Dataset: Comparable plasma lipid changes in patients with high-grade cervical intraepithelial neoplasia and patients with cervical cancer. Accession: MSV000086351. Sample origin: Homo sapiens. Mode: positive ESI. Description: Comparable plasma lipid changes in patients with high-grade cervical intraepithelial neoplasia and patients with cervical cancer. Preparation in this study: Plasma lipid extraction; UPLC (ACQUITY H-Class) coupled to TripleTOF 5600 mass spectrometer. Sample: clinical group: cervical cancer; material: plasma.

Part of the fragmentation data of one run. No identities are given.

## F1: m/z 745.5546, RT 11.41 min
peak_list = {604.519: 14, 604.526: 14, 604.536: 18, 604.546: 21, 604.564: 25, 745.556: 100}

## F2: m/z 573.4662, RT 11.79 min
peak_list = {59.062: 15, 571.639: 2, 573.464: 100, 573.474: 42}

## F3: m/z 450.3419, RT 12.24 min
peak_list = {59.063: 47, 59.088: 6, 60.062: 6, 60.069: 6, 60.074: 6, 88.113: 6, 193.061: 6, 289.250: 6, 302.001: 6, 450.344: 100}

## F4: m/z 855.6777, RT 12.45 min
peak_list = {797.584: 15, 797.600: 57, 797.608: 72, 797.616: 96, 797.632: 64, 797.640: 45, 797.648: 34, 855.668: 100, 855.681: 88, 855.689: 95}

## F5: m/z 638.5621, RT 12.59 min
peak_list = {339.283: 17, 340.298: 11, 603.498: 11, 603.505: 17, 603.512: 28, 603.522: 33, 621.537: 33, 638.567: 100}

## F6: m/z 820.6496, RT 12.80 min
peak_list = {762.574: 16, 762.590: 37, 762.598: 33, 762.613: 29, 762.621: 20, 762.637: 12, 808.674: 8, 820.643: 100, 820.655: 51}

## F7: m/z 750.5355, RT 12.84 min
peak_list = {164.008: 6, 337.265: 6, 457.226: 6, 538.311: 6, 587.550: 6, 609.512: 6, 662.820: 6, 728.554: 13, 750.531: 100, 750.547: 92}

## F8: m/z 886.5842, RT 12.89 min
peak_list = {453.331: 3, 864.530: 6, 886.574: 100, 886.587: 81}

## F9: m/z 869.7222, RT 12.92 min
peak_list = {788.595: 33, 788.615: 49, 811.638: 38, 811.651: 50, 811.663: 55, 811.671: 78, 811.679: 88, 811.687: 88, 869.711: 100, 869.719: 89}

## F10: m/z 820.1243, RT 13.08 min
peak_list = {762.571: 43, 762.579: 100, 762.586: 74, 762.594: 68, 762.602: 68, 762.614: 68, 762.633: 29, 820.121: 40, 820.133: 40}

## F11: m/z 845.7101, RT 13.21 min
peak_list = {787.628: 28, 787.639: 72, 787.651: 56, 787.663: 60, 787.671: 60, 787.691: 27, 788.611: 39, 812.678: 32, 845.700: 100, 845.716: 52}

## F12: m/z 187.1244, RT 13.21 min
peak_list = {88.022: 10, 88.030: 10, 104.989: 10, 104.995: 10, 127.952: 10, 145.094: 10, 145.098: 21, 169.967: 21, 187.122: 74, 187.127: 100}

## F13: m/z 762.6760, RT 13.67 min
peak_list = {184.068: 14, 762.676: 100}

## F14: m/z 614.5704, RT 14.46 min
peak_list = {313.266: 20, 313.271: 30, 313.278: 23, 341.299: 27, 579.523: 63, 579.533: 100, 579.540: 63, 579.550: 43, 614.570: 86}

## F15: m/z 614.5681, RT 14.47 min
peak_list = {313.271: 26, 313.283: 31, 341.305: 31, 579.520: 37, 579.530: 69, 579.537: 84, 579.550: 63, 597.524: 26, 614.560: 100, 614.568: 100}

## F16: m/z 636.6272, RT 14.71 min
peak_list = {618.583: 21, 618.594: 46, 618.601: 33, 618.612: 83, 618.619: 67, 618.626: 63, 618.643: 29, 618.668: 12, 636.621: 100, 636.628: 71}

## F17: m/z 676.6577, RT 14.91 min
peak_list = {658.617: 26, 658.628: 39, 658.643: 59, 658.654: 69, 658.668: 26, 658.679: 23, 672.604: 10, 676.648: 66, 676.659: 100, 676.666: 50}

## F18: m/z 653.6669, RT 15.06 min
peak_list = {637.302: 14, 653.659: 100, 653.670: 100}

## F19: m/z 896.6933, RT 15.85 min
peak_list = {896.661: 21, 896.687: 54, 896.699: 100, 896.708: 61, 896.721: 27, 896.750: 31, 896.767: 36, 896.784: 37, 896.805: 16, 896.814: 18}

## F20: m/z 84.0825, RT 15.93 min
peak_list = {84.042: 5, 84.052: 5, 84.077: 40, 84.079: 90, 84.082: 100, 84.085: 60, 84.090: 25}

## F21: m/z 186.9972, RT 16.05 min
peak_list = {104.990: 19, 104.998: 19, 127.954: 31, 127.957: 25, 145.099: 25, 169.960: 31, 169.965: 100, 169.973: 31, 186.996: 56}

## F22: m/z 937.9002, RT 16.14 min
peak_list = {157.163: 5, 677.638: 9, 937.903: 100}

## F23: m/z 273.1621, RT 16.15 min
peak_list = {59.060: 5, 59.064: 17, 214.992: 11, 215.000: 45, 215.006: 22, 215.015: 17, 273.160: 78, 273.164: 100}

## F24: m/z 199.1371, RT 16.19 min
peak_list = {98.974: 24, 111.114: 44, 111.122: 24, 157.095: 18, 157.972: 38, 158.011: 62, 158.017: 44, 181.022: 18, 199.137: 100}

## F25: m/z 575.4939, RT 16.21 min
peak_list = {59.062: 100, 493.245: 100}

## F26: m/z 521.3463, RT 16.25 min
peak_list = {463.267: 17, 463.280: 50, 463.286: 72, 463.292: 100, 463.301: 78, 463.316: 39, 521.344: 55}

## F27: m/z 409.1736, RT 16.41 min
peak_list = {59.059: 6, 351.171: 13, 392.272: 13, 392.295: 13, 409.168: 100, 409.176: 73}

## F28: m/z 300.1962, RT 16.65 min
peak_list = {57.071: 5, 89.063: 9, 133.080: 9, 177.108: 9, 241.983: 9, 242.052: 9, 283.167: 38, 283.174: 100, 300.198: 52}

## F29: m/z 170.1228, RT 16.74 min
peak_list = {93.052: 13, 111.090: 47, 111.093: 54, 111.101: 20, 127.955: 54, 127.958: 20, 128.077: 13, 170.122: 41, 170.126: 100}

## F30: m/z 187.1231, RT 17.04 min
peak_list = {88.025: 22, 104.993: 33, 127.952: 17, 127.958: 39, 145.098: 28, 169.960: 33, 169.967: 100, 169.971: 39, 187.123: 100}
